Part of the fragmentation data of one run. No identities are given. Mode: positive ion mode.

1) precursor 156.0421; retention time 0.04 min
113.9639: 1000
156.0420: 883
72.9378: 782
131.9743: 692
90.9481: 298
74.0970: 140
115.9642: 134
114.9665: 108
130.0628: 100
108.9585: 92
133.9744: 70
73.9383: 65
132.9764: 56
132.9593: 41
74.9382: 32

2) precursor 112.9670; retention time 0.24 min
71.9409: 1000
107.0012: 416
102.0223: 244
89.9513: 155
72.9377: 145
56.9655: 141
70.0658: 110
88.9908: 104
112.9670: 66
90.9482: 62
70.9803: 53
77.0090: 33
107.9616: 32

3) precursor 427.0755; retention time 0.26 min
261.0279: 1000
279.0385: 482
201.0069: 373
219.0174: 290
321.0490: 275
243.0174: 264
189.0070: 256
170.9963: 253
158.9963: 174
291.0383: 155
98.9756: 141
237.0281: 134
177.0069: 130
182.9963: 126
265.0229: 118
427.0756: 92
273.0278: 76
143.0015: 75
144.9806: 60
128.9859: 59
116.9861: 58
231.0173: 57

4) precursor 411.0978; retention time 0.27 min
245.0504: 1000
185.0293: 197
143.0188: 116
275.0608: 110
263.0609: 108
246.0522: 107
173.0294: 89
161.0294: 82
249.0452: 81
155.0188: 79
227.0399: 74
305.0718: 64
257.0504: 63
197.0293: 60
215.0397: 56
147.0136: 54
291.0020: 54
189.0243: 46
203.0398: 45
231.0347: 42
167.0190: 42
365.0927: 39

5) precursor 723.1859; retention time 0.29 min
261.0279: 1000
441.0910: 519
279.0386: 375
321.0490: 366
381.0699: 296
399.0811: 204
243.0172: 162
201.0067: 155
219.0175: 138
291.0384: 136
351.0594: 106
189.0067: 89
170.9963: 77
273.0279: 65
333.0475: 65
237.0282: 62
231.0176: 55
442.0964: 55
177.0069: 53
182.9961: 51
262.0294: 44
158.9967: 36

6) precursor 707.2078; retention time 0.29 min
245.0505: 1000
365.0933: 298
425.1151: 165
275.0603: 116
305.0730: 97
246.0516: 92
263.0613: 91
185.0293: 74
257.0503: 53
161.0298: 53
197.0294: 53
335.0813: 51
173.0304: 45
262.0450: 41
227.0403: 40
215.0394: 40
143.0184: 38
203.0397: 36
155.0189: 34
313.0594: 32

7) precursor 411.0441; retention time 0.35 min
291.0020: 1000
161.0119: 613
267.0022: 484
143.0015: 479
248.9917: 479
309.0126: 459
205.0020: 449
223.0123: 405
245.0509: 375
98.9757: 343
185.0119: 278
116.9861: 276
203.0228: 267
177.0069: 240
158.9966: 223
186.9908: 184
134.9965: 142
189.0071: 141
84.9603: 138
170.9962: 136
272.9913: 125
247.0121: 124

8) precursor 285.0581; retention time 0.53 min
285.0580: 1000
221.0334: 236
239.0443: 229
153.0180: 180
70.0657: 70
232.1521: 58
98.9760: 57
128.0471: 56
66.9949: 50

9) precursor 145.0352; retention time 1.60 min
122.0193: 1000
117.0700: 150
84.9603: 121
97.0080: 81
145.0352: 53
121.9662: 45
99.0443: 39
102.9706: 35

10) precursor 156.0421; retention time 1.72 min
113.9639: 1000
72.9377: 737
156.0421: 678
131.9742: 567
90.9480: 255
115.9640: 210
127.0391: 206
133.9745: 107
74.0971: 101
130.0627: 65
73.9380: 56
55.9351: 56
56.9654: 56
108.9586: 55
114.9661: 52
128.0424: 51
74.9384: 47
132.9754: 36
131.0015: 35
67.9577: 32
54.9482: 31

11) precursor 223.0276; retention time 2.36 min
223.0273: 1000
205.0835: 398
176.9807: 235
199.9962: 184
56.9656: 130
115.9693: 94
100.9921: 93
148.8075: 84

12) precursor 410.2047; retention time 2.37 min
278.1609: 1000
279.1636: 54
244.8969: 46
84.9295: 41

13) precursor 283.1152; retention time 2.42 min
283.1150: 1000
265.1411: 229
266.1426: 56

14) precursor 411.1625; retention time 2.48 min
411.1588: 1000
278.1614: 193
279.1624: 84
204.0745: 50
279.1177: 36
353.0636: 36
211.0606: 33
288.8389: 33
337.1559: 33
251.8602: 33
79.9588: 26

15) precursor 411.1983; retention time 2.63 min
411.1990: 1000
278.1613: 132
266.9589: 130
371.0055: 87
218.9950: 76
302.9771: 70
389.0162: 62
224.9464: 55
153.0184: 54
408.2198: 53
110.8947: 42
332.0665: 39
83.0497: 39
295.0889: 36
160.9172: 36
113.0024: 36
83.9975: 33
59.0412: 32
77.0650: 30

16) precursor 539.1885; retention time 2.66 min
539.1884: 1000
175.0365: 561
363.8556: 29
269.2691: 25
101.8573: 24

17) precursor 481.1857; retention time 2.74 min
137.0598: 1000
297.1120: 193
265.0874: 113
315.1239: 105
102.0608: 85
234.0913: 74
314.9260: 69
130.0594: 67
79.0003: 67
142.0094: 65
75.8828: 62
166.1898: 61
58.9351: 57

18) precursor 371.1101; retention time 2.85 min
371.1101: 1000
153.0179: 138
215.7821: 87
104.3156: 65
133.6163: 63
105.4157: 61
125.5393: 55
66.3239: 43
58.6512: 43

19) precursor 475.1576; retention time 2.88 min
475.1553: 1000
250.0813: 222
205.0463: 182
218.0551: 126
445.1488: 123
248.0663: 100
108.9675: 57
88.8713: 48

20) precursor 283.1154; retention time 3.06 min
283.1151: 1000
265.1050: 157
209.1148: 117
70.0658: 97
112.0874: 96
265.1424: 92
195.0986: 76
227.0726: 67
232.8770: 67
123.9966: 63
161.1376: 62
118.9884: 62

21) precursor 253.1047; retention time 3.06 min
253.1043: 1000
206.1181: 117
70.0658: 87
178.1227: 79
147.9517: 74
84.9602: 70
151.9893: 68
223.0601: 67
71.8767: 57

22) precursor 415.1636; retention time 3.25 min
245.0694: 1000
263.0800: 692
415.1632: 321
227.0587: 239
268.0855: 46
246.0728: 46
264.0835: 35

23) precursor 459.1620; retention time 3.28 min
232.0703: 1000
459.1622: 653
227.0220: 74
217.0477: 61
211.9989: 46
233.0760: 44
205.0461: 43
272.9788: 40
123.0446: 39
431.0999: 39
357.2490: 38
309.7486: 35

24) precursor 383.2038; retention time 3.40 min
229.0747: 1000
70.0658: 650
247.0850: 621
383.2078: 559
112.0872: 548
230.0772: 60
211.0639: 58
159.0421: 43
335.9236: 41
332.6812: 34
248.9808: 33

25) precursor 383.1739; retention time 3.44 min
229.0746: 1000
247.0851: 514
383.1711: 133
252.0905: 58
211.0641: 53
230.0787: 40
248.0892: 38

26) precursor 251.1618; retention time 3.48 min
251.1615: 1000
229.0746: 354
247.0852: 178
233.1525: 15
199.0639: 14
217.0746: 14
211.0649: 13
81.0342: 11

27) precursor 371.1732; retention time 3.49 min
229.0745: 1000
247.0850: 611
371.1724: 110
230.0786: 74
252.0902: 60
175.0773: 44
199.0641: 43
137.0600: 41
247.7526: 35
225.0920: 35
231.8835: 34
176.9407: 31
86.9891: 30

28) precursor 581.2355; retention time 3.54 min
581.2355: 1000
159.0414: 694
205.0468: 297
111.0420: 96
384.1537: 78
329.3099: 51
469.7562: 49
369.1303: 45
189.9514: 44
474.3779: 44
95.1121: 44
194.1228: 43
67.0525: 39

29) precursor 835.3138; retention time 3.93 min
175.0365: 1000
205.0473: 356
455.1672: 228
189.0521: 123
747.4248: 57
320.0118: 57
206.0505: 55
402.1183: 53
124.8566: 50
216.2765: 46

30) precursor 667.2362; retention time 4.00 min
440.1432: 1000
667.2379: 902
441.1451: 189
425.1183: 156
205.0459: 154
203.0678: 111
651.6301: 99
507.8524: 73
109.0258: 70
148.8226: 69
219.0636: 68
151.9098: 65

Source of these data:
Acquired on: Q Exactive
Run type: blank
Method: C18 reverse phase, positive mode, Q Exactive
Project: ONR Primary - Stool and Plasma
